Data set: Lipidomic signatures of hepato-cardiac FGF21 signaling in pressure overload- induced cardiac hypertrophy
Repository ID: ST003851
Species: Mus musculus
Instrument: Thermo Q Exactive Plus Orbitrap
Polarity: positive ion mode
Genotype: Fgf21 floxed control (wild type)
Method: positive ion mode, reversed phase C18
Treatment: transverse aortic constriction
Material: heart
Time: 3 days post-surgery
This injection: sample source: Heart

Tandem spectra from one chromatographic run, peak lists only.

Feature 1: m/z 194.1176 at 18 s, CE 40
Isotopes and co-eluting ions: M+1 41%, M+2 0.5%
Large (>30%): 135.0439, 194.1172 | Medium (10-30%): 58.0660, 107.0495 | Small (<10%): 176.1067

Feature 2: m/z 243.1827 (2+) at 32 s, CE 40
Large (>30%): 102.0917, 243.1824 | Medium (10-30%): 62.0609, 81.0705, 123.1169, 302.1955 | Small (<10%): 84.0814, 128.1070, 193.1382, 202.1071, 424.3047

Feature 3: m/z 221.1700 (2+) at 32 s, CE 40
Large (>30%): 58.0660, 81.0705, 102.0917, 123.1169, 221.1694, 258.1695 | Medium (10-30%): 62.0609, 84.0813, 140.1432, 171.1251, 302.1951, 380.2790 | Small (<10%): 57.0708, 67.0550, 85.0653, 95.0860, 202.1071, 259.1727

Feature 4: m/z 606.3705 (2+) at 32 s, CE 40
Large (>30%): 87.0445, 89.0603, 133.0859 | Medium (10-30%): 85.5688, 96.5811, 99.0445, 111.0443, 127.0752, 169.8796, 177.1128, 267.0608, 313.4691, 319.6844, 454.4643, 589.3381, 609.9412, 777.1085

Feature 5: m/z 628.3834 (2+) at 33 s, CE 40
Large (>30%): 87.0448, 89.0602, 102.0920, 133.0857, 432.3041, 487.6309, 607.5040, 884.2737, 997.5853, 1083.6605 | Medium (10-30%): 131.0704, 143.1064, 145.9372, 177.4575, 542.0744

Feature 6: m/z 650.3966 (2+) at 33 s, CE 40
Large (>30%): 99.0446, 133.0858, 177.1126, 242.9253 | Medium (10-30%): 93.8939, 98.0656, 107.2414, 127.0266, 131.7032, 207.4620, 246.9159, 249.6172, 325.7206, 497.7852, 541.2153, 550.8978, 600.7744, 718.5742

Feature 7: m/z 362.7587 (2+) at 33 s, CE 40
Large (>30%): 58.0660, 102.0917, 362.7582 | Medium (10-30%): 81.0705, 84.0813, 90.9771, 123.1169, 140.1432, 202.1070 | Small (<10%): 62.0609, 95.0859, 128.1071, 145.0494, 158.9639, 226.9510, 312.7142, 341.2430, 541.3473

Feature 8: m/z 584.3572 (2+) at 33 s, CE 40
Large (>30%): 89.0600, 133.0861, 176.0405, 312.0150 | Medium (10-30%): 87.0446, 102.0918, 124.3348, 182.8375, 201.1229, 226.9518, 371.2274, 379.9940, 598.5656, 715.1675, 888.9099, 903.7880

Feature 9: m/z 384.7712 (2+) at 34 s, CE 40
Large (>30%): 102.0917, 384.7712 | Medium (10-30%): 81.0705, 84.0813, 123.1169, 202.1070 | Small (<10%): 62.0609, 128.1073, 145.0494, 184.1694, 284.1851, 334.7268, 585.3709

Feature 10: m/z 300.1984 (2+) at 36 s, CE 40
Large (>30%): 81.0705, 102.0917, 123.1168, 193.1382, 202.1069, 216.1226, 300.1975 | Medium (10-30%): 58.0659, 84.0813, 99.0444, 115.0391, 143.0940, 145.0494, 159.0649, 250.1532, 302.1951 | Small (<10%): 62.0608, 85.0653

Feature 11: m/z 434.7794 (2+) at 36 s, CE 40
Large (>30%): 102.0917, 202.1070, 434.7790 | Medium (10-30%): 81.0705, 84.0813, 123.1168, 145.0493, 334.7270 | Small (<10%): 95.0860, 99.0445, 128.1069, 184.1335, 228.1229, 284.1849, 335.2274, 485.2831, 585.3716, 685.3892

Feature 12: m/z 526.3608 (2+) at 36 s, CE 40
Large (>30%): 84.0813, 102.0916, 526.3599 | Medium (10-30%): 81.0704, 123.1168, 145.0491, 202.1070 | Small (<10%): 128.1068, 184.1695, 284.1842, 285.1799, 375.7668, 868.5385
